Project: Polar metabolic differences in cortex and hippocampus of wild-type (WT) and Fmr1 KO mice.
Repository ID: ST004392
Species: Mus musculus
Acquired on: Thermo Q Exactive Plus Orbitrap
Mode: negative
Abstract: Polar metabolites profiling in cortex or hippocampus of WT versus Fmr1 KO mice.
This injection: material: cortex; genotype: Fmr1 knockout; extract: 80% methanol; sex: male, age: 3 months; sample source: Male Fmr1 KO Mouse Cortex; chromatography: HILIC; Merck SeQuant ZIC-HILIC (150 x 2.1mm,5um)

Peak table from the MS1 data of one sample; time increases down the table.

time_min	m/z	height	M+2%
6.21	325.015	5.0e4	-
6.21	325.071	3.9e4	-
6.21	247.063	3.3e4	-
6.23	304.053	3.3e4	-
6.23	294.027	3.3e4	-
6.26	126.994	1.9e5	-
6.26	126.904	1.0e5	-
6.26	378.053	4.5e4	-
6.26	152.995	4.3e4	-
6.26	252.938	3.4e4	-
6.28	121.028	3.0e5	-
6.28	125.990	2.0e5	-
6.28	78.958	1.6e5	-
6.28	315.003	1.6e5	-
6.28	333.003	1.2e5	-
6.28	264.060	1.1e5	-
6.28	348.097	9.0e4	-
6.28	96.976	7.7e4	-
6.28	95.024	5.0e4	-
6.28	336.080	4.2e4	-
6.28	175.115	4.1e4	-
6.28	108.055	3.5e4	-
6.29	306.943	3.6e4	-
6.29	288.946	3.5e4	-
6.31	110.984	9.2e4	-
6.31	146.972	8.4e4	-
6.31	476.108	5.1e4	-
6.31	174.016	3.2e4	-
6.33	376.934	1.4e5	16
6.33	436.965	3.3e4	-
6.35	116.070	3.1e5	-
6.35	131.035	9.9e4	-
6.35	298.957	8.2e4	-
6.35	125.035	6.3e4	-
6.35	228.088	6.0e4	-
6.35	124.050	5.5e4	-
6.35	89.027	4.5e4	-
6.35	164.115	4.0e4	-
6.35	202.968	3.9e4	-
6.35	274.968	3.4e4	-
6.38	377.049	2.8e5	-
6.38	124.995	1.5e5	-
6.38	350.109	9.9e4	-
6.38	207.003	9.1e4	-
6.38	125.004	6.0e4	-
6.38	144.957	5.6e4	-
6.38	125.000	5.1e4	-
6.38	124.945	4.8e4	-
6.40	369.061	1.3e5	-
6.40	346.082	9.3e4	-
6.40	158.045	8.5e4	-
6.40	189.087	8.2e4	-
6.41	223.028	3.8e4	-
6.43	146.081	2.1e5	-
6.43	359.077	5.7e4	-
6.43	406.112	3.1e4	-
6.45	155.045	3.0e5	-
6.45	121.028	2.6e5	-
6.45	90.008	2.0e5	-
6.45	131.035	1.5e5	-
6.45	121.051	1.5e5	-
6.45	148.051	1.4e5	-
6.45	147.029	1.1e5	-
6.45	122.035	9.3e4	-
6.45	147.067	9.2e4	-
6.45	175.062	8.1e4	-
6.45	107.043	8.0e4	-
6.45	146.071	6.3e4	-
6.45	125.035	5.9e4	-
6.45	124.051	5.7e4	-
6.45	265.044	5.3e4	-
6.45	162.066	5.1e4	-
6.45	210.078	4.1e4	-
6.45	164.064	4.1e4	-
6.45	184.062	4.1e4	-
6.45	113.034	4.0e4	-
6.45	114.018	3.3e4	-
6.48	115.075	2.4e5	-
6.48	153.030	1.6e5	-
6.48	96.008	3.7e4	-
6.48	429.092	3.6e4	-
6.50	154.946	2.7e5	-
6.50	277.025	1.2e5	-
6.50	188.939	4.2e4	-
6.50	258.182	4.0e4	-
6.50	113.023	3.5e4	-
6.52	251.068	5.9e4	-
6.52	250.072	5.7e4	10
6.52	201.077	3.3e4	-
6.55	190.072	8.3e4	-
6.55	195.044	7.9e4	-
6.55	391.572	7.3e4	-
6.55	122.966	4.1e4	-
6.55	233.078	9.4e4	-
6.55	228.932	3.4e4	-
6.57	254.015	2.0e5	-
6.57	784.152	2.0e5	9
6.57	192.033	4.1e4	-
6.57	455.098	3.4e4	-
6.58	273.110	3.3e4	-
